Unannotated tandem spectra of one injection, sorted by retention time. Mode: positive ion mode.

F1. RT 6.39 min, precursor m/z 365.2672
Peak         m/z          Abund
1            95.0726      7
2            117.0755     7
3            133.0854     5
4            158.9657     6
5            200.1732     5
6            213.0559     5
7            216.1033     5
8            239.0065     6
9            296.1958     7
10           324.9753     8
11           327.1144     8
12           330.2343     6
13           363.2565     13
14           365.2693     100

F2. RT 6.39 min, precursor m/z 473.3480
Peak         m/z          Abund
1            85.0288      5
2            131.0911     6
3            154.9396     6
4            161.0957     5
5            165.0879     5
6            190.9554     4
7            265.1960     6
8            289.1884     5
9            299.2530     5
10           317.1357     5
11           317.1750     5
12           346.2542     4
13           450.9917     6
14           473.3456     100

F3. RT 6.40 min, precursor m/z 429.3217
Peak         m/z          Abund
1            76.0263      8
2            85.0284      19
3            116.0050     7
4            144.1071     11
5            151.1179     11
6            193.0862     7
7            267.2794     11
8            357.2270     9
9            413.3476     11
10           415.2949     8
11           426.3595     14
12           426.7213     8
13           427.3625     33
14           429.3175     100

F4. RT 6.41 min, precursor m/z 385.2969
Peak         m/z          Abund
1            82.0770      6
2            84.0839      7
3            102.0655     6
4            130.0901     8
5            162.1059     7
6            257.1427     6
7            286.1943     8
8            301.9227     9
9            323.1613     6
10           339.2204     18
11           357.2291     9
12           362.0311     7
13           383.2600     7
14           385.2930     100

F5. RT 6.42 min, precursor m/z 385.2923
Peak         m/z          Abund
1            80.9456      8
2            84.0817      10
3            85.0277      9
4            109.0998     8
5            144.1047     9
6            148.0710     9
7            165.9918     10
8            180.1089     9
9            190.9626     8
10           199.1723     9
11           285.2954     8
12           358.2390     8
13           368.3238     10
14           385.2925     100

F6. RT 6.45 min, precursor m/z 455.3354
Peak         m/z          Abund
1            81.0715      10
2            140.0728     9
3            199.1356     9
4            280.3017     9
5            282.2777     12
6            304.8991     14
7            311.2900     11
8            313.2693     43
9            314.2707     24
10           416.1864     15
11           452.4490     12
12           452.8102     11
13           453.8037     9
14           455.3394     100

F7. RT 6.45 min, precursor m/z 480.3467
Peak         m/z          Abund
1            104.1062     29
2            182.0364     9
3            184.0699     14
4            186.1158     8
5            198.0619     7
6            240.0995     7
7            303.2820     9
8            339.2963     9
9            341.3081     25
10           342.3003     8
11           377.3111     8
12           448.9174     8
13           478.2927     8
14           480.3495     100

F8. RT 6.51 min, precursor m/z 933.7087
Peak         m/z          Abund
1            337.2073     11
2            343.2224     35
3            355.2168     42
4            356.2198     11
5            373.2272     35
6            374.2302     6
7            635.4567     100
8            636.4614     43
9            637.4622     9
10           641.4712     4

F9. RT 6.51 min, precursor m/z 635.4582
Peak         m/z          Abund
1            321.2432     10
2            337.1062     28
3            337.2098     13
4            338.1116     5
5            355.2161     100
6            356.2191     19
7            357.2260     5
8            373.2287     78
9            374.2321     15
10           375.2390     7
11           633.3727     4
12           635.4576     81

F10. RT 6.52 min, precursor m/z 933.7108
Peak         m/z          Abund
1            337.2058     10
2            343.2228     15
3            355.2153     51
4            356.2150     7
5            373.2242     29
6            374.2299     7
7            635.4608     100
8            636.4602     45
9            637.4621     8

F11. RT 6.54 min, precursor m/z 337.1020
Peak         m/z          Abund
1            84.0781      8
2            85.0898      10
3            99.9858      11
4            126.9471     9
5            170.9599     8
6            172.0919     8
7            184.1069     9
8            184.9206     10
9            193.0060     8
10           204.8786     9
11           213.0770     10
12           279.9272     9
13           290.9122     9
14           337.1024     100

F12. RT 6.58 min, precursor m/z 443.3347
Peak         m/z          Abund
1            81.0685      9
2            98.9825      16
3            154.9455     9
4            155.0130     39
5            164.0151     13
6            229.0443     8
7            323.9622     8
8            324.3320     10
9            369.0334     9
10           422.1275     11
11           426.2536     9
12           441.2758     15
13           441.3487     9
14           443.3411     100

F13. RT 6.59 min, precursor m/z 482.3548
Peak         m/z          Abund
1            104.1068     44
2            124.9992     10
3            162.1099     10
4            184.0702     28
5            310.3105     8
6            312.0510     7
7            313.2758     11
8            339.2955     12
9            340.3902     7
10           341.3044     53
11           342.3055     11
12           479.8684     8
13           480.3503     40
14           482.3587     100

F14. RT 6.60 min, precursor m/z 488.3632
Peak         m/z          Abund
1            81.0723      55
2            103.0747     42
3            151.9890     37
4            157.0688     38
5            298.0309     55
6            313.2711     100
7            314.2800     64
8            419.0209     41
9            437.1902     38
10           438.3319     39
11           468.3329     46
12           470.3663     37
13           471.3222     37
14           486.3062     43

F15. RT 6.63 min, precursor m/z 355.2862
Peak         m/z          Abund
1            93.0344      8
2            120.0797     11
3            149.1340     7
4            175.1500     7
5            206.9258     10
6            208.1082     7
7            211.2018     9
8            246.2080     7
9            263.2372     17
10           301.9845     9
11           315.1101     12
12           331.3315     8
13           341.8543     11
14           355.2851     100

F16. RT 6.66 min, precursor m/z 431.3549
Peak         m/z          Abund
1            123.0769     11
2            151.0772     87
3            152.0812     13
4            191.1064     26
5            203.1070     12
6            219.0010     9
7            221.1276     13
8            311.2931     22
9            337.2045     36
10           338.2126     19
11           355.2223     11
12           393.2381     24
13           413.3317     20
14           431.3588     100

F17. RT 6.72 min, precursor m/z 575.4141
Peak         m/z          Abund
1            79.0538      3
2            133.0885     3
3            260.0386     3
4            275.0905     3
5            280.1888     3
6            283.0932     3
7            284.2744     3
8            309.0692     3
9            313.2755     7
10           360.8973     3
11           439.3079     3
12           524.3622     3
13           555.2903     3
14           575.4155     100

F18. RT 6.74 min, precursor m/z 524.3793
Peak         m/z          Abund
1            89.0585      6
2            104.1049     10
3            106.0497     7
4            117.0842     7
5            124.9985     11
6            184.0343     7
7            184.0744     100
8            185.0790     9
9            327.1985     10
10           339.2877     12
11           341.3067     32
12           342.2849     11
13           370.1738     6
14           508.2822     6

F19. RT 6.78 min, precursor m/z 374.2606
Peak         m/z          Abund
1            76.0227      13
2            85.0261      14
3            149.1074     14
4            167.0230     14
5            191.1033     14
6            231.0654     14
7            245.2413     13
8            246.2119     17
9            283.2076     15
10           311.2580     15
11           337.2024     25
12           338.2858     14
13           372.1912     13
14           374.2588     100

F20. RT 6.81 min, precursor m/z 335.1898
Peak         m/z          Abund
1            172.9951     43
2            193.0823     33
3            207.0708     76
4            233.0702     36
5            241.2740     39
6            243.0552     37
7            272.8655     42
8            281.0851     43
9            285.1894     55
10           313.2509     33
11           317.1821     100
12           327.1050     34
13           333.1481     84
14           333.3190     42

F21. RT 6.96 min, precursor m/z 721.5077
Peak         m/z          Abund
1            146.9871     8
2            184.0695     20
3            220.1007     7
4            241.2273     7
5            251.0400     7
6            257.1378     7
7            306.8636     7
8            313.2072     8
9            449.2323     7
10           465.1520     7
11           579.5591     7
12           690.1646     10
13           719.4122     10
14           721.5070     100

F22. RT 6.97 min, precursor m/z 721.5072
Peak         m/z          Abund
1            170.0823     8
2            172.0655     13
3            184.0753     27
4            189.0090     9
5            198.9695     11
6            233.0178     9
7            282.2786     10
8            311.2687     12
9            376.7657     10
10           389.0544     11
11           483.8976     8
12           544.9327     8
13           719.6354     12
14           721.5129     100

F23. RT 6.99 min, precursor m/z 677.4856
Peak         m/z          Abund
1            157.0200     7
2            229.1511     8
3            266.2756     9
4            327.3041     9
5            365.1464     8
6            397.1336     10
7            521.5141     9
8            521.9268     7
9            536.5353     29
10           537.4855     12
11           537.5505     10
12           538.5245     96
13           539.5297     34
14           677.4788     100

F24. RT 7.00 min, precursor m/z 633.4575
Peak         m/z          Abund
1            216.9221     3
2            235.8985     4
3            256.1205     3
4            264.2755     3
5            285.1201     4
6            313.2368     3
7            337.1045     4
8            411.3643     4
9            437.2434     4
10           495.4994     4
11           505.3872     3
12           518.2687     4
13           631.3286     3
14           633.4584     100

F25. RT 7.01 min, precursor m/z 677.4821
Peak         m/z          Abund
1            184.0714     20
2            266.9828     9
3            294.2834     17
4            478.3277     10
5            481.3254     9
6            521.5185     11
7            532.1204     9
8            536.5297     14
9            538.5242     86
10           539.5251     16
11           539.9684     9
12           634.3295     10
13           675.5470     12
14           677.4847     100

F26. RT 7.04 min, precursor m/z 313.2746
Peak         m/z          Abund
1            83.0832      9
2            86.0953      11
3            89.0600      10
4            124.1208     7
5            218.8694     9
6            237.0723     9
7            240.2451     7
8            244.0224     7
9            257.2446     10
10           294.1656     7
11           311.1154     8
12           311.2161     7
13           311.2623     7
14           313.2743     100

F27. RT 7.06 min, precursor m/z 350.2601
Peak         m/z          Abund
1            75.0425      36
2            81.0671      36
3            83.0853      41
4            107.0756     43
5            112.0302     42
6            137.1263     32
7            189.0047     46
8            192.1769     37
9            239.2409     70
10           242.1357     51
11           304.2305     33
12           331.2179     100
13           332.2168     49
14           339.2216     34

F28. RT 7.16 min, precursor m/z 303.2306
Peak         m/z          Abund
1            111.1151     4
2            121.0998     6
3            163.1457     3
4            193.1297     5
5            205.0904     5
6            216.1787     5
7            249.1784     6
8            264.8940     4
9            286.3266     5
10           295.6798     4
11           301.2846     4
12           303.2290     100

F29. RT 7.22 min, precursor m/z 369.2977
Peak         m/z          Abund
1            91.0577      10
2            132.0062     8
3            145.1010     8
4            149.0989     9
5            184.0747     8
6            187.9849     7
7            195.9782     9
8            224.0284     8
9            323.1943     10
10           324.1991     9
11           350.2986     7
12           351.2497     9
13           363.9891     12
14           369.2967     100

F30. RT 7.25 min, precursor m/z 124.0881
Peak         m/z          Abund
1            83.0592      13
2            84.0452      4
3            84.9580      3
4            93.9516      5
5            102.9559     4
6            116.9827     6
7            124.0869     100

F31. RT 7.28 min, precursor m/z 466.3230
Peak         m/z          Abund
1            141.1024     9
2            155.0123     9
3            158.9335     9
4            229.0450     9
5            257.2591     11
6            287.2231     10
7            294.3155     61
8            312.3268     12
9            426.2683     9
10           427.9144     10
11           448.3204     12
12           464.2836     13
13           464.3144     13
14           466.3278     100

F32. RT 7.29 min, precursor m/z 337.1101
Peak         m/z          Abund
1            107.9634     6
2            125.0578     5
3            225.0433     5
4            237.2233     5
5            272.8884     5
6            291.9840     5
7            335.1910     5
8            335.2859     8
9            335.3172     7
10           337.1056     100

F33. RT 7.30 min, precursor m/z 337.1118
Peak         m/z          Abund
1            90.9624      62
2            100.0754     66
3            113.0974     94
4            268.1348     66
5            295.0939     100
6            318.2018     59
7            335.2464     62
8            335.2864     59

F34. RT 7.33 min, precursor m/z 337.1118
Peak         m/z          Abund
1            84.0808      64
2            107.9698     51
3            169.0277     49
4            174.9923     100
5            184.0741     53
6            201.0079     49
7            209.0680     57
8            215.0195     60
9            227.1701     43
10           241.0006     72
11           255.0730     49
12           311.0344     68
13           335.2585     81
14           335.3383     55

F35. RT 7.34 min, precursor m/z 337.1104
Peak         m/z          Abund
1            90.9790      100
2            110.1033     73
3            135.0056     64
4            166.9871     48
5            170.9082     67
6            174.9858     79
7            175.0968     58
8            190.9980     58
9            225.0432     64
10           255.1389     61
11           265.0553     97
12           293.0225     48
13           328.9096     55
14           335.1786     94

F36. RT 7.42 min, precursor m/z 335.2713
Peak         m/z          Abund
1            131.0024     35
2            148.9915     17
3            149.0140     36
4            185.1280     19
5            195.1382     15
6            204.1354     46
7            205.1495     41
8            214.1456     19
9            271.1341     17
10           297.2216     23
11           299.2284     23
12           333.1768     32
13           333.2044     33
14           335.2728     100

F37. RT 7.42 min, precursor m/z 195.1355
Peak         m/z          Abund
1            97.1030      34
2            109.0697     51
3            135.0459     100
4            137.0601     36
5            149.0643     42
6            154.9624     30
7            167.0732     42
8            192.9608     42

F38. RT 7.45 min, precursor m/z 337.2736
Peak         m/z          Abund
1            86.0972      19
2            97.0914      20
3            123.0647     21
4            123.1166     26
5            125.0220     23
6            135.1158     19
7            140.9624     22
8            156.9932     16
9            189.1654     18
10           205.1881     29
11           271.2029     27
12           310.8947     16
13           321.3208     21
14           337.2706     100

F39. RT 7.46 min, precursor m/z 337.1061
Peak         m/z          Abund
1            121.0915     2
2            125.0249     2
3            160.0024     2
4            223.0560     3
5            265.2537     3
6            279.2347     4
7            284.8739     5
8            285.2278     3
9            293.1031     3
10           295.2011     3
11           331.2212     4
12           332.2220     5
13           335.2247     4
14           337.1092     100

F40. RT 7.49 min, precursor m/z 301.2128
Peak         m/z          Abund
1            85.0990      4
2            89.0615      5
3            175.1543     4
4            195.0465     4
5            221.1517     5
6            239.2333     7
7            240.1903     4
8            240.2390     11
9            257.2513     6
10           258.2551     32
11           259.2628     6
12           275.1034     4
13           276.2608     19
14           301.2130     100

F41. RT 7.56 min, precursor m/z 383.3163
Peak         m/z          Abund
1            118.0644     10
2            164.1474     9
3            170.0707     9
4            200.0857     9
5            227.1129     7
6            284.2445     7
7            301.1259     8
8            302.6787     9
9            327.1161     9
10           338.3454     35
11           381.2050     8
12           381.3037     34
13           381.3604     7
14           383.3143     100

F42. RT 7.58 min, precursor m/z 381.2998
Peak         m/z          Abund
1            153.0240     9
2            161.1381     7
3            171.0172     7
4            176.9886     10
5            188.9951     9
6            209.0794     8
7            227.0543     8
8            241.0697     7
9            296.1688     9
10           339.1807     8
11           339.2088     9
12           357.1948     41
13           379.2223     7
14           381.2965     100

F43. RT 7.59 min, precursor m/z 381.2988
Peak         m/z          Abund
1            169.0108     10
2            174.9946     10
3            184.0783     10
4            187.0099     11
5            189.0051     13
6            191.0033     11
7            203.0199     25
8            233.0929     9
9            337.1724     14
10           341.1831     10
11           357.1891     34
12           359.1830     16
13           379.2270     13
14           381.2983     100

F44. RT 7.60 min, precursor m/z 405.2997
Peak         m/z          Abund
1            83.0847      5
2            181.1562     5
3            207.0537     6
4            303.3162     5
5            307.7366     4
6            339.2147     11
7            360.3245     26
8            365.1808     4
9            384.1841     4
10           389.2292     4
11           399.3401     5
12           402.3835     5
13           403.1107     5
14           405.3000     100

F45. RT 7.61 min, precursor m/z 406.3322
Peak         m/z          Abund
1            86.0947      4
2            120.0808     6
3            123.9608     5
4            155.0095     4
5            184.0716     18
6            187.1496     4
7            225.1298     6
8            307.1066     5
9            339.1691     5
10           339.2207     22
11           359.3432     4
12           360.3159     4
13           401.9449     4
14           406.3286     100

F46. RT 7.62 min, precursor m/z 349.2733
Peak         m/z          Abund
1            80.9470      4
2            185.8937     3
3            333.3085     3
4            347.2932     3
5            349.2711     100

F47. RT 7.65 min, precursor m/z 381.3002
Peak         m/z          Abund
1            80.9463      4
2            107.0425     5
3            111.1230     6
4            132.1016     4
5            184.0726     9
6            185.0173     5
7            201.1337     4
8            283.1140     6
9            338.3431     9
10           339.1930     10
11           340.1861     6
12           363.2657     5
13           379.3000     6
14           381.3004     100

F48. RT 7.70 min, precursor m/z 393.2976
Peak         m/z          Abund
1            81.0695      17
2            147.0733     7
3            155.0590     10
4            171.0328     8
5            191.0420     6
6            201.1030     5
7            237.1833     6
8            287.8341     7
9            313.2133     6
10           333.2284     8
11           391.3029     6
12           393.2971     100

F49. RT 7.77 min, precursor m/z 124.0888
Peak         m/z          Abund
1            79.0490      4
2            124.0861     100

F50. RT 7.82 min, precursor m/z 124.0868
Peak         m/z          Abund
1            123.0931     17
2            123.1192     3
3            124.0483     5
4            124.0858     100

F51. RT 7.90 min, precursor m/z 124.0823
Peak         m/z          Abund
1            97.0682      3
2            107.0586     5
3            108.0473     4
4            113.9690     3
5            116.9705     3
6            124.0862     100

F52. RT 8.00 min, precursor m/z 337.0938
Peak         m/z          Abund
1            183.0912     40
2            268.2890     36
3            274.8993     34
4            277.1396     57
5            309.0624     30
6            317.2982     100
7            326.9116     38
8            335.2516     34

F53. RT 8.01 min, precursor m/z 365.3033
Peak         m/z          Abund
1            184.8923     3
2            219.1331     3
3            226.9504     2
4            252.8558     2
5            260.8553     3
6            285.0998     5
7            292.8856     2
8            340.9851     3
9            344.0088     3
10           363.3670     3
11           365.3065     100

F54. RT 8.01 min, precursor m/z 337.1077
Peak         m/z          Abund
1            81.0706      4
2            168.8663     3
3            169.0330     9
4            189.0079     4
5            202.8570     4
6            229.9007     3
7            237.9449     8
8            280.2657     4
9            291.9518     4
10           314.7985     9
11           317.2859     3
12           326.9074     4
13           335.3049     13
14           337.1066     100

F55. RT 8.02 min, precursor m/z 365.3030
Peak         m/z          Abund
1            90.9767      5
2            112.1258     8
3            133.8680     6
4            149.0223     7
5            158.9701     8
6            184.0711     8
7            226.9543     5
8            231.0032     4
9            251.9436     5
10           252.8736     9
11           293.7551     4
12           296.0097     4
13           357.7975     6
14           365.3032     100

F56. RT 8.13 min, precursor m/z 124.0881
Peak         m/z          Abund
1            83.0589      2
2            124.0863     100

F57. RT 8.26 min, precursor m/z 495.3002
Peak         m/z          Abund
1            113.0630     6
2            124.9978     4
3            126.0544     3
4            162.9064     4
5            190.8921     6
6            226.9514     6
7            306.9034     7
8            415.9156     4
9            445.2381     5
10           446.4039     5
11           475.2718     4
12           492.5520     4
13           493.2379     4
14           495.2995     100

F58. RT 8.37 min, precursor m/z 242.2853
Peak         m/z          Abund
1            85.0997      9
2            120.9756     9
3            184.8857     11
4            195.9824     10
5            201.1146     7
6            228.8960     9
7            236.8687     7
8            242.2865     100

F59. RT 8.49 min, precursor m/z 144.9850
Peak         m/z          Abund
1            121.9658     100
2            123.9616     8
3            131.9625     14

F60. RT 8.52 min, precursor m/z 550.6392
Peak         m/z          Abund
1            83.0873      34
2            123.1164     39
3            156.0619     31
4            157.0233     36
5            178.0536     31
6            184.0739     41
7            190.8885     48
8            191.8880     31
9            298.3497     100
10           299.3445     49
11           531.8909     47
12           547.4303     54
13           547.4598     38
14           547.4960     54

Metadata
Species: Homo sapiens
Acquired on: impact
Material: feces
Method: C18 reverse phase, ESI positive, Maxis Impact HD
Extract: ethanol-water (9:1)
Clinical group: healthy
Time: day 18
Title: Malawi Legume Study
Keywords: Stool, metabolomics
